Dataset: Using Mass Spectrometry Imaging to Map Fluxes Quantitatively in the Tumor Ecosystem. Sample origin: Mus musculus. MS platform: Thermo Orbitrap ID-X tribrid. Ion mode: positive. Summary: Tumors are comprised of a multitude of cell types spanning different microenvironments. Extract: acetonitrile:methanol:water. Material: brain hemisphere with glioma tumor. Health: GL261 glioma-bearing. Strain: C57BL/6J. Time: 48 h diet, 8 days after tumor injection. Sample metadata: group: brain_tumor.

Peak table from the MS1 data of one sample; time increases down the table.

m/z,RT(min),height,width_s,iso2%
103.075,3.20,7.7e3,7,-
199.180,3.20,7.2e3,21,-
247.099,3.20,6.6e3,17,-
246.096,3.20,5.8e3,22,-
449.010,3.20,5.3e3,17,-
310.176,3.20,5.0e3,13,-
117.048,3.20,3.3e3,13,-
220.142,3.23,3.2e4,21,-
219.139,3.23,1.7e4,11,-
106.053,3.23,1.3e4,17,-
326.160,3.23,9.6e3,19,-
83.060,3.23,8.8e3,24,-
137.037,3.23,8.8e3,11,-
200.094,3.23,7.1e3,9,-
248.103,3.23,4.9e3,11,-
99.055,3.23,4.1e3,30,-
112.051,3.26,1.4e4,13,-
198.087,3.26,1.4e4,15,-
162.038,3.26,9.4e3,11,-
239.106,3.26,7.3e3,13,-
133.060,3.26,6.1e3,13,-
141.053,3.26,6.0e3,9,-
732.554,3.26,6.0e3,53,-
163.041,3.26,5.7e3,11,-
297.073,3.26,3.5e3,13,-
138.043,3.29,8.0e4,17,-
273.084,3.29,5.9e4,13,-
119.035,3.29,4.5e4,17,17
110.035,3.29,2.6e4,11,-
275.091,3.29,2.1e4,15,-
274.088,3.29,2.0e4,17,-
276.094,3.29,1.9e4,13,-
175.002,3.29,1.1e4,15,-
277.098,3.29,1.0e4,15,-
161.092,3.29,9.5e3,9,-
221.144,3.29,9.0e3,19,-
295.066,3.29,8.9e3,13,-
80.045,3.29,7.9e3,24,-
137.032,3.29,6.5e3,15,-
108.068,3.29,6.1e3,21,-
137.057,3.29,6.0e3,21,-
137.055,3.29,4.9e3,17,-
190.080,3.29,4.6e3,13,-
137.085,3.29,4.2e3,13,-
132.138,3.29,3.6e3,38,-
234.109,3.29,3.6e3,11,-
204.089,3.29,3.2e3,11,-
227.069,3.29,2.9e3,17,-
139.046,3.32,1.8e4,13,-
217.118,3.32,1.2e4,11,-
159.026,3.32,1.0e4,19,-
94.040,3.32,1.0e4,17,-
141.053,3.32,8.5e3,13,-
194.103,3.32,7.9e3,7,-
111.038,3.32,6.6e3,9,-
134.063,3.32,4.8e3,19,-
794.560,3.32,4.3e3,51,-
137.031,3.32,4.1e3,19,-
229.155,3.35,5.2e4,22,-
439.353,3.35,4.4e4,38,-
219.139,3.35,1.6e4,7,-
190.117,3.35,7.5e3,9,-
131.118,3.35,6.2e3,39,-
125.071,3.35,6.1e3,39,-
790.559,3.35,4.8e3,43,-
233.106,3.35,4.8e3,11,-
138.030,3.35,4.7e3,19,-
278.101,3.35,4.7e3,9,-
86.096,3.35,4.5e3,9,-
296.069,3.35,4.3e3,15,-
88.076,3.35,4.2e3,24,-
239.994,3.35,4.2e3,21,-
113.054,3.35,3.5e3,13,-
112.041,3.35,3.2e3,11,-
123.964,3.35,3.2e3,19,-
112.076,3.35,2.7e3,32,-
173.477,3.38,2.5e4,11,-
112.051,3.38,1.8e4,11,-
187.108,3.38,1.7e4,13,-
88.112,3.38,1.2e4,11,-
226.082,3.38,1.1e4,17,-
140.050,3.38,1.1e4,13,-
193.100,3.38,1.0e4,9,-
162.038,3.38,1.0e4,8,-
74.096,3.38,9.6e3,21,-
172.116,3.38,7.5e3,40,-
282.191,3.38,5.6e3,24,-
202.144,3.38,5.2e3,15,-
171.149,3.38,4.1e3,26,-
213.075,3.38,3.5e3,11,-
166.085,3.41,4.9e4,6,-
212.092,3.41,3.6e4,6,-
190.107,3.41,1.7e4,32,-
90.091,3.41,9.8e3,15,-
118.123,3.41,7.5e3,30,-
221.113,3.41,6.7e3,17,-
95.060,3.41,6.3e3,28,-
152.057,3.41,5.2e3,36,-
335.006,3.41,4.0e3,15,-
203.139,3.41,3.5e3,23,-
126.091,3.41,3.1e3,41,-
194.104,3.44,3.2e4,8,-
120.080,3.44,2.9e4,15,-
332.331,3.44,2.7e4,53,-
196.110,3.44,2.1e4,9,-
215.082,3.44,1.3e4,13,-
218.092,3.44,1.2e4,11,-
116.143,3.44,1.2e4,15,-
93.045,3.44,1.0e4,17,-
132.102,3.44,1.0e4,26,-
217.089,3.44,9.9e3,15,-
240.109,3.44,9.1e3,22,-
90.021,3.44,6.9e3,23,-
139.061,3.44,5.9e3,15,-
86.051,3.44,5.1e3,17,-
131.053,3.44,3.6e3,19,-
104.071,3.48,6.4e4,25,-
193.100,3.48,2.3e4,13,-
135.067,3.48,2.0e4,13,-
216.086,3.48,1.8e4,15,-
133.060,3.48,1.6e4,15,-
134.063,3.48,1.3e4,17,-
214.079,3.48,1.1e4,11,-
176.074,3.48,7.7e3,11,-
116.071,3.48,7.0e3,21,-
88.058,3.48,6.6e3,15,-
88.076,3.48,5.9e3,27,-
168.068,3.48,5.7e3,15,-
178.080,3.48,5.7e3,19,-
213.075,3.48,5.7e3,8,-
179.048,3.48,5.7e3,36,-
120.066,3.48,4.6e3,51,-
130.050,3.48,4.5e3,28,-
812.606,3.48,4.3e3,13,-
97.076,3.48,3.7e3,55,-
197.058,3.48,3.7e3,11,-
91.028,3.51,3.1e4,17,-
195.107,3.51,2.0e4,15,-
192.097,3.51,1.8e4,11,-
177.077,3.51,1.1e4,11,-
103.075,3.51,9.4e3,11,-
145.134,3.51,8.6e3,57,-
179.084,3.51,7.5e3,11,-
191.094,3.51,7.3e3,11,-
132.057,3.51,6.9e3,15,-
141.066,3.51,6.9e3,19,-
87.054,3.51,5.9e3,11,-
151.096,3.51,5.5e3,15,-
680.479,3.51,4.2e3,23,-
189.087,3.51,4.1e3,17,-
284.295,3.51,4.0e3,8,-
771.621,3.51,4.0e3,10,-
302.125,3.54,3.1e4,11,16
166.072,3.54,1.3e4,13,-
111.055,3.54,9.4e3,6,-
118.123,3.54,8.2e3,10,-
200.128,3.54,7.5e3,25,-
233.915,3.54,7.3e3,13,-
123.964,3.54,7.2e3,11,-
107.049,3.54,6.8e3,8,-
298.115,3.54,6.8e3,19,-
269.124,3.54,5.9e3,19,-
86.060,3.54,5.6e3,11,-
194.117,3.54,5.3e3,38,-
125.107,3.54,5.1e3,23,-
405.039,3.54,4.1e3,10,-
547.915,3.54,4.1e3,23,-
728.559,3.54,3.8e3,23,-
127.086,3.54,3.6e3,15,-
303.146,3.54,3.5e3,13,-
204.089,3.54,3.3e3,23,-
290.269,3.54,3.2e3,25,-
692.602,3.54,3.1e3,27,-
103.053,3.57,7.5e4,8,-
93.040,3.57,3.3e4,58,-
121.083,3.57,2.7e4,10,-
130.159,3.57,1.9e4,15,-
149.060,3.57,1.8e4,10,-
93.070,3.57,1.0e4,8,-
144.102,3.57,9.1e3,13,-
95.049,3.57,6.9e3,10,-
193.143,3.57,5.9e3,41,-
548.137,3.57,5.1e3,8,-
428.381,3.57,4.7e3,25,-
750.543,3.57,2.9e3,11,-
76.075,3.60,7.6e4,13,-
118.064,3.60,4.5e4,21,-
131.049,3.60,3.0e4,15,-
91.053,3.60,9.6e3,13,-
167.083,3.60,5.1e3,11,-
113.000,3.60,4.3e3,19,-
144.081,3.60,3.3e3,13,-
72.081,3.60,3.0e3,45,-
753.562,3.60,2.8e3,15,-
91.054,3.64,5.2e4,15,-
111.055,3.64,2.1e4,8,-
244.063,3.64,1.1e4,13,-
158.154,3.64,9.0e3,13,-
115.087,3.64,7.6e3,13,-
107.060,3.64,7.3e3,19,-
795.563,3.64,6.1e3,19,-
733.557,3.64,4.7e3,17,-
113.071,3.64,4.3e3,53,-
163.075,3.64,4.2e3,17,-
522.002,3.64,3.9e3,13,-
787.604,3.64,3.9e3,23,-
129.066,3.64,3.7e3,19,-
90.055,3.64,2.8e3,13,-
94.053,3.64,2.7e3,19,-
121.065,3.64,2.6e3,13,-
304.300,3.67,3.8e4,36,-
102.046,3.67,3.1e4,13,-
121.966,3.67,1.8e4,21,-
203.085,3.67,1.7e4,40,-
88.112,3.67,1.4e4,23,-
276.180,3.67,1.4e4,23,-
93.070,3.67,1.3e4,8,-
83.060,3.67,1.1e4,17,-
404.218,3.67,8.7e3,17,-
284.331,3.67,7.7e3,30,-
121.078,3.67,7.5e3,8,-
280.194,3.67,7.2e3,19,-
87.044,3.67,5.5e3,15,-
151.061,3.67,4.9e3,45,-
599.980,3.67,4.8e3,10,-
158.064,3.67,4.8e3,17,-
239.149,3.67,3.4e3,13,-
281.197,3.67,3.2e3,17,-
94.065,3.67,3.1e3,11,-
190.086,3.67,3.1e3,8,-
111.080,3.67,3.0e3,15,-
80.049,3.70,4.3e4,52,-
138.091,3.70,2.0e4,11,-
167.087,3.70,1.8e4,10,-
123.100,3.70,9.3e3,21,-
131.118,3.70,9.0e3,19,-
95.060,3.70,8.8e3,17,-
278.187,3.70,7.5e3,19,-
89.060,3.70,7.0e3,10,-
282.201,3.70,6.0e3,15,-
151.096,3.70,5.8e3,11,-
279.190,3.70,5.2e3,11,-
228.123,3.70,3.5e3,13,-
102.055,3.70,2.9e3,17,-
121.083,3.73,1.7e4,8,-
90.091,3.73,1.1e4,11,-
188.070,3.73,6.0e3,36,-
296.149,3.73,4.5e3,15,-
105.074,3.73,3.9e3,23,-
105.070,3.73,2.8e3,23,-
112.049,3.76,8.3e4,10,15
118.085,3.76,4.5e4,6,-
228.098,3.76,1.8e4,10,-
114.091,3.76,1.8e4,11,-
121.966,3.76,1.7e4,8,-
116.064,3.76,9.5e3,15,-
86.060,3.76,8.9e3,11,-
691.598,3.76,8.5e3,11,-
116.037,3.76,7.6e3,55,-
180.102,3.76,4.3e3,10,-
74.060,3.76,4.2e3,10,-
151.061,3.76,3.9e3,8,-
262.160,3.79,1.7e4,10,-
132.056,3.79,1.5e4,17,-
115.061,3.79,1.5e4,15,-
455.188,3.79,6.6e3,8,-
95.024,3.79,5.3e3,11,-
214.099,3.79,4.0e3,29,-
111.055,3.83,3.0e4,15,-
116.071,3.83,8.6e3,15,-
147.056,3.83,5.9e3,21,-
113.047,3.83,4.8e3,10,-
790.622,3.83,4.3e3,8,-
127.073,3.86,5.4e4,40,-
172.116,3.86,1.2e4,15,-
130.086,3.86,8.2e3,34,-
212.092,3.89,8.1e4,15,-
104.071,3.92,7.7e4,17,-
190.107,3.92,4.6e4,41,-
123.055,3.95,8.2e4,42,-
194.084,3.95,7.8e4,19,-
204.116,3.95,7.2e4,15,-
85.027,3.95,6.6e4,11,-
104.037,3.95,5.9e4,81,-
731.605,3.95,3.6e4,15,-
130.159,3.95,3.1e4,28,-
147.056,3.98,7.9e4,7,-
145.049,3.98,4.3e4,18,-
214.091,3.98,3.5e4,28,-
202.180,3.98,3.3e4,15,-
105.044,3.98,2.9e4,11,-
104.069,3.98,2.0e4,13,-
105.045,4.01,8.4e4,43,-
118.078,4.04,2.7e4,16,-
116.143,4.04,2.1e4,37,-
102.128,4.07,6.5e4,35,-
119.083,4.10,4.9e4,7,-
118.081,4.10,3.7e4,16,-
563.163,4.10,1.8e4,11,-
110.035,4.13,5.0e4,9,-
165.086,4.13,2.8e4,9,-
277.115,4.16,7.6e4,14,-
564.167,4.16,6.7e4,11,-
166.089,4.16,6.6e4,5,-
278.118,4.16,4.2e4,11,-
137.040,4.16,4.0e4,11,-
164.083,4.16,3.8e4,11,-
138.091,4.16,3.7e4,7,-
788.615,4.16,3.4e4,7,-
327.141,4.16,3.3e4,11,-
162.076,4.16,3.1e4,9,-
559.150,4.16,3.0e4,14,-
111.038,4.16,2.9e4,9,-
292.073,4.16,2.5e4,14,-
213.095,4.16,2.3e4,12,-
106.052,4.16,1.7e4,9,-
212.092,4.19,6.8e4,11,-
194.084,4.19,4.6e4,7,-
298.093,4.19,2.0e4,14,-
135.065,4.19,9.5e3,11,-
130.086,4.22,2.7e4,7,-
133.060,4.22,1.9e4,7,-
307.044,4.22,1.9e4,11,-
144.102,4.22,1.8e4,5,-
180.088,4.22,1.5e4,5,-
86.051,4.22,9.0e3,7,-
130.050,4.22,8.9e3,9,-
95.060,4.22,8.4e3,14,-
123.080,4.22,8.0e3,11,-
120.084,4.22,7.8e3,9,-
161.055,4.22,5.5e3,7,-
123.055,4.25,4.2e4,7,-
138.091,4.25,2.2e4,13,-
209.092,4.25,1.6e4,7,-
294.080,4.25,1.5e4,11,-
293.076,4.25,1.3e4,9,-
304.300,4.25,1.2e4,13,-
177.078,4.25,1.1e4,7,-
116.143,4.25,1.1e4,7,-
118.065,4.25,9.5e3,13,-
199.180,4.25,8.0e3,13,-
90.055,4.25,5.5e3,11,-
138.054,4.28,6.5e4,7,-
177.043,4.28,2.9e4,7,-
283.050,4.28,2.0e4,9,-
400.182,4.28,9.8e3,7,-
168.069,4.28,7.5e3,5,-
111.055,4.28,6.2e3,11,-
713.067,4.31,6.9e4,9,-
338.050,4.31,6.8e4,9,-
715.064,4.31,5.5e4,9,-
711.070,4.31,5.4e4,9,-
340.047,4.31,5.4e4,9,-
133.105,4.31,5.3e4,15,-
132.077,4.31,4.9e4,22,-
285.047,4.31,3.6e4,9,-
336.053,4.31,3.3e4,9,-
717.061,4.31,3.0e4,9,-
342.044,4.31,3.0e4,9,-
709.073,4.31,2.5e4,7,-
248.145,4.31,2.2e4,9,-
176.128,4.31,2.1e4,7,-
250.151,4.31,2.0e4,13,-
287.044,4.31,2.0e4,9,-
719.058,4.31,1.1e4,7,-
218.138,4.31,6.5e3,20,-
92.032,4.31,6.2e3,17,-
74.096,4.31,4.3e3,9,-
139.098,4.31,4.3e3,11,-
80.049,4.34,3.5e4,52,-
173.092,4.34,2.9e4,7,27
179.048,4.34,2.1e4,9,-
130.159,4.34,1.9e4,20,-
133.063,4.34,8.8e3,9,-
207.097,4.34,7.4e3,8,-
123.080,4.34,6.0e3,8,-
126.066,4.34,4.3e3,55,-
105.045,4.37,4.5e4,72,-
104.037,4.37,4.4e4,77,-
93.040,4.37,2.9e4,8,-
133.030,4.37,2.1e4,8,-
665.583,4.37,1.9e4,51,-
114.091,4.37,1.7e4,11,-
116.143,4.37,1.7e4,23,-
112.050,4.37,1.5e4,19,-
88.112,4.37,1.4e4,24,-
102.054,4.37,1.1e4,13,-
93.045,4.37,1.0e4,23,-
103.075,4.37,1.0e4,9,-
116.071,4.37,9.8e3,23,-
100.076,4.37,9.4e3,8,-
123.100,4.37,9.3e3,9,-
290.086,4.37,8.4e3,11,-
147.076,4.37,5.4e3,19,-
87.044,4.37,5.2e3,19,-
365.207,4.37,3.5e3,44,-
98.060,4.37,3.2e3,21,-
146.980,4.40,7.5e4,11,-
211.980,4.40,9.8e3,8,-
183.043,4.40,9.5e3,9,-
